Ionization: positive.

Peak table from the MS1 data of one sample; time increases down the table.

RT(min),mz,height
4.06,246.180,3.0e1
4.06,529.075,2.2e1
4.07,959.067,4.1e1
4.08,1296.085,4.6e1
4.08,925.126,4.1e1
4.08,927.102,2.5e1
4.08,340.375,5.7e1
4.08,438.957,2.8e1
4.09,433.990,8.6e1
4.09,727.153,8.3e1
4.09,293.058,5.0e1
4.09,788.173,4.9e1
4.09,340.231,2.9e1
4.09,582.098,1.7e1
4.11,141.961,2.5e1
4.12,151.040,7.9e1
4.12,595.128,5.1e1
4.13,758.155,2.1e1
4.14,447.069,4.2e1
4.14,618.017,7.2e1
4.14,660.037,1.8e1
4.14,653.147,1.7e1
4.15,1182.103,8.7e1
4.15,618.025,6.7e1
4.15,619.028,5.4e1
4.15,1184.136,3.7e1
4.15,777.070,1.5e1
4.16,1693.272,8.1e1
4.16,610.213,6.1e1
4.16,1695.286,3.8e1
4.16,591.562,3.2e1
4.16,330.536,3.0e1
4.16,1748.198,2.9e1
4.16,310.022,2.0e1
4.17,610.232,4.7e1
4.17,232.187,2.1e1
4.19,568.321,4.1e1
4.19,159.100,4.1e1
4.19,113.965,3.7e1
4.19,155.071,1.8e1
4.21,130.968,3.3e1
4.22,757.150,5.2e1
4.22,664.014,2.1e1
4.22,1212.142,1.8e1
4.23,177.052,5.1e1
4.24,113.970,3.9e1
4.25,158.962,7.8e1
4.25,369.097,2.4e1
4.25,130.971,4.1e1
4.26,450.089,1.5e1
4.27,449.074,6.3e1
4.27,633.072,5.6e1
4.28,1837.200,6.4e1
4.28,1245.111,4.6e1
4.28,113.965,2.7e1
4.29,1211.194,7.8e1
4.29,552.281,6.4e1
4.29,594.113,4.4e1
4.30,918.286,3.4e1
4.30,634.056,1.5e1
4.32,611.114,7.6e1
4.33,666.152,4.4e1
4.33,111.024,2.7e1
4.33,818.148,1.8e1
4.34,130.970,5.1e1
4.34,593.106,4.5e1
4.34,102.021,1.7e1
4.35,158.960,8.4e1
4.35,737.088,3.6e1
4.35,581.116,2.3e1
4.36,158.003,3.3e1
4.36,302.194,2.2e1
4.36,128.956,4.5e1
4.36,141.960,2.6e1
4.38,197.079,5.1e1
4.38,105.039,4.7e1
4.38,395.075,4.4e1
4.39,337.039,7.4e1
4.39,406.034,4.1e1
4.39,773.137,4.0e1
4.39,202.087,3.0e1
4.39,665.039,2.1e1
4.40,1544.254,6.2e1
4.40,771.143,5.8e1
4.40,1435.149,5.3e1
4.41,791.497,3.0e1
4.41,801.122,7.6e1
4.41,1271.207,4.3e1
4.41,1466.147,3.2e1
4.42,1302.134,8.0e1
4.42,647.109,7.7e1
4.42,785.126,7.4e1
4.42,841.055,6.3e1
4.42,625.720,6.0e1
4.42,663.077,4.4e1
4.45,155.034,3.3e1
4.45,804.713,3.2e1
4.46,804.028,3.9e1
4.46,468.200,1.5e1
4.48,611.120,7.4e1
4.48,249.109,2.3e1
4.49,736.689,7.6e1
4.49,496.184,7.5e1
4.49,594.112,2.9e1
4.50,773.151,2.1e1
4.51,611.109,5.7e1
4.51,577.111,4.8e1
4.52,802.157,6.6e1
4.52,186.951,2.7e1
4.52,682.096,5.1e1
4.52,102.019,1.7e1
4.52,835.134,1.5e1
4.53,111.022,3.0e1
4.54,332.202,5.5e1
4.57,496.184,7.2e1
4.57,756.253,3.6e1
4.57,235.179,2.0e1
4.57,186.959,2.6e1
4.58,158.001,4.8e1
4.58,759.166,3.7e1
4.58,610.137,3.2e1
4.60,461.743,2.7e1
4.62,342.205,6.2e1
4.63,163.134,6.6e1
4.63,639.115,5.7e1
4.63,107.076,2.1e1
4.63,611.115,7.2e1
4.64,193.082,4.2e1
4.64,607.113,1.9e1
4.65,520.159,8.7e1
4.65,358.122,7.5e1
4.68,596.117,4.8e1
4.68,540.214,3.6e1
4.68,102.019,1.5e1
4.68,577.119,7.3e1
4.68,318.167,2.7e1
4.69,540.198,4.5e1
4.71,111.988,1.7e1
4.72,557.125,4.2e1
4.73,544.012,6.1e1
4.73,963.182,1.8e1
4.74,831.168,8.2e1
4.74,951.045,5.7e1
4.74,433.084,1.9e1
4.75,625.134,6.5e1
4.75,128.954,4.6e1
4.77,478.078,3.7e1
4.77,521.038,1.6e1
4.78,130.014,1.7e1
4.79,130.971,4.3e1
4.79,787.146,3.5e1
4.81,111.986,1.8e1
4.82,757.955,6.5e1
4.82,207.061,5.2e1
4.82,933.190,1.8e1
4.85,854.066,7.9e1
4.85,177.052,7.9e1
4.85,147.048,5.6e1
4.85,815.138,4.2e1
4.85,678.031,3.5e1
4.85,784.093,1.5e1
4.85,800.139,5.7e1
4.86,1263.233,3.7e1
4.86,1626.203,3.3e1
4.86,796.059,2.4e1
4.86,414.044,1.8e1
4.87,1511.272,6.9e1
4.87,1595.184,6.4e1
4.87,1565.213,5.8e1
4.87,333.079,4.3e1
4.87,742.537,3.8e1
4.87,1544.287,3.0e1
4.87,729.781,2.0e1
4.88,770.137,7.8e1
4.88,826.075,5.8e1
4.88,413.042,4.3e1
4.88,797.597,3.5e1
4.88,829.085,1.8e1
4.88,130.008,1.7e1
4.88,874.741,1.6e1
4.89,785.125,4.7e1
4.89,827.064,3.8e1
4.89,413.036,3.3e1
4.89,729.621,3.2e1
4.89,874.937,2.9e1
4.89,875.346,2.4e1
4.90,158.959,6.6e1
4.90,648.035,4.0e1
4.90,787.128,2.8e1
4.90,386.103,1.8e1
4.90,786.155,2.4e1
4.90,875.157,2.1e1
4.91,625.126,6.0e1
4.92,607.130,2.4e1
4.93,463.097,6.9e1
4.93,596.243,6.2e1
4.93,469.010,2.0e1
4.93,247.122,1.7e1
4.96,111.021,3.6e1
4.96,495.103,4.5e1
4.96,177.056,2.1e1
4.97,182.187,6.9e1
4.97,128.954,4.9e1
4.98,690.140,3.0e1
4.98,624.233,2.5e1
4.98,757.155,1.9e1
4.98,130.011,1.7e1
4.99,130.969,4.7e1
4.99,111.023,3.6e1
5.01,596.128,4.3e1
5.01,186.953,3.1e1
5.01,438.073,8.1e1
5.01,515.144,2.9e1
5.01,819.989,1.9e1
5.02,661.126,3.8e1
5.02,823.723,2.2e1
5.03,738.052,4.1e1
5.03,189.090,2.8e1
5.03,207.099,2.4e1
5.04,493.091,5.2e1
5.04,538.215,1.5e1
5.05,493.108,3.8e1
5.06,540.213,2.4e1
5.06,657.149,1.7e1
5.07,596.231,3.9e1
5.09,509.092,7.8e1
5.09,689.157,2.7e1
5.10,479.091,3.0e1
5.11,463.125,5.1e1
5.11,127.044,3.9e1
5.11,163.059,3.3e1
5.12,307.091,6.9e1
5.12,145.053,3.0e1
5.12,456.215,2.3e1
5.12,351.053,3.8e1
5.13,763.133,1.7e1
5.14,788.162,7.7e1
5.15,128.953,4.5e1
5.15,158.000,3.9e1
5.16,534.065,1.6e1
5.18,799.102,8.4e1
5.18,158.004,3.1e1
5.18,186.962,2.8e1
5.19,655.135,6.2e1
5.19,128.955,4.3e1
5.20,503.159,4.5e1
5.20,141.965,3.2e1
5.20,565.109,1.6e1
5.20,130.012,1.6e1
5.21,130.970,4.6e1
5.22,449.081,3.0e1
5.23,351.049,5.4e1
5.23,191.143,5.4e1
5.23,111.983,1.5e1
5.23,743.185,3.0e1
5.23,371.181,2.3e1
5.23,777.202,2.2e1
5.24,401.134,5.2e1
5.24,105.040,4.5e1
5.24,123.047,3.2e1
5.25,110.022,1.5e1
5.26,891.107,7.8e1
5.28,588.037,7.2e1
5.28,592.012,4.7e1
5.29,1530.154,7.5e1
5.29,493.630,5.3e1
5.29,1533.146,3.8e1
5.29,590.031,3.2e1
5.29,496.902,2.6e1
5.29,713.218,2.0e1
5.29,1241.274,6.8e1
5.29,525.084,6.6e1
5.29,987.774,3.2e1
5.30,1017.158,5.2e1
5.30,330.060,3.4e1
5.30,991.182,1.6e1
5.31,1501.183,4.3e1
5.31,509.099,2.8e1
5.31,633.028,2.4e1
5.33,301.060,7.0e1
5.33,830.124,5.8e1
5.34,469.007,3.0e1
5.34,186.953,2.8e1
5.35,133.102,6.5e1
5.35,195.136,5.9e1
5.35,209.151,2.7e1
5.35,266.050,2.7e1
5.36,409.138,2.8e1
5.36,149.137,2.8e1
5.37,431.134,2.7e1
5.38,715.133,4.6e1
5.40,113.968,5.3e1
5.40,111.024,4.3e1
5.40,836.205,3.8e1
5.40,102.018,1.8e1
5.40,353.081,1.5e1
5.42,867.199,1.8e1
5.44,775.147,6.6e1
5.44,112.960,1.7e1
5.45,130.011,1.7e1
5.46,491.081,7.5e1
5.46,771.177,5.1e1
5.46,492.096,2.7e1
5.47,743.167,1.9e1
5.48,463.103,3.9e1
5.49,186.957,3.6e1
5.50,635.064,4.5e1
5.50,111.985,2.1e1
5.50,102.022,1.8e1
5.51,128.952,3.1e1
5.53,775.139,5.7e1
5.53,514.111,5.7e1
5.53,653.149,3.4e1
5.53,742.076,2.3e1
5.53,492.093,2.1e1
5.54,285.155,3.1e1
5.56,835.192,6.5e1
5.56,803.162,5.8e1
5.56,717.119,2.8e1
5.57,433.213,5.9e1
5.57,141.961,4.0e1
5.58,595.250,6.1e1
5.58,635.250,3.9e1
5.58,158.006,3.0e1
5.58,112.018,1.8e1
5.60,113.970,4.8e1
5.62,743.175,3.0e1
5.62,102.019,1.6e1
5.62,796.244,1.5e1
5.63,741.168,4.5e1
5.64,721.177,3.1e1
5.65,600.253,2.4e1
5.66,599.263,7.5e1
5.66,128.955,5.0e1
5.66,997.223,2.0e1
5.67,766.239,5.0e1
5.67,130.009,1.6e1
5.67,186.954,3.3e1
5.68,158.001,3.8e1
5.70,110.020,1.6e1
5.71,757.165,1.5e1
5.72,141.964,3.4e1
5.72,494.109,2.0e1
5.73,158.005,2.8e1
5.77,213.143,8.4e1
5.77,655.106,2.2e1
5.77,1218.221,1.5e1
5.78,331.062,6.7e1
5.78,1318.973,2.0e1
5.78,1240.927,4.3e1
5.78,186.953,2.6e1
5.78,874.010,2.5e1
5.79,1050.072,4.4e1
5.79,1315.034,2.6e1
5.80,130.966,4.3e1
5.83,986.565,2.6e1
5.83,1433.739,1.8e1
5.84,759.152,8.2e1
5.84,719.156,5.3e1
5.84,754.196,4.5e1
5.84,112.018,2.3e1
5.84,110.024,1.6e1
5.85,569.094,5.7e1
5.86,493.097,2.7e1
5.89,329.967,7.4e1
5.89,139.040,7.0e1
5.89,121.031,4.2e1
5.89,171.146,1.8e1
5.90,831.175,4.2e1
5.92,925.329,2.3e1
5.93,689.155,5.5e1
5.93,527.119,4.2e1
5.94,1486.241,2.0e1
5.94,1479.269,1.9e1
5.96,158.000,3.2e1
5.96,801.151,2.4e1
5.97,687.142,8.6e1
6.01,115.970,1.8e1
6.05,653.089,1.6e1
6.05,353.066,5.9e1
6.06,158.003,3.4e1
6.07,479.114,1.7e1
6.08,681.120,2.5e1
6.09,102.017,2.2e1
6.10,331.070,5.7e1
6.10,515.081,3.1e1
6.10,111.988,1.9e1
6.11,110.020,2.3e1
6.13,629.082,7.2e1
6.14,141.963,3.5e1
6.14,1462.021,2.3e1
6.16,797.191,2.0e1
6.16,186.955,4.2e1
6.17,110.023,1.7e1
6.18,169.976,1.5e1
6.19,112.020,3.2e1
6.20,128.955,4.8e1
6.21,182.975,2.3e1
6.22,659.147,6.0e1
6.22,644.118,2.8e1
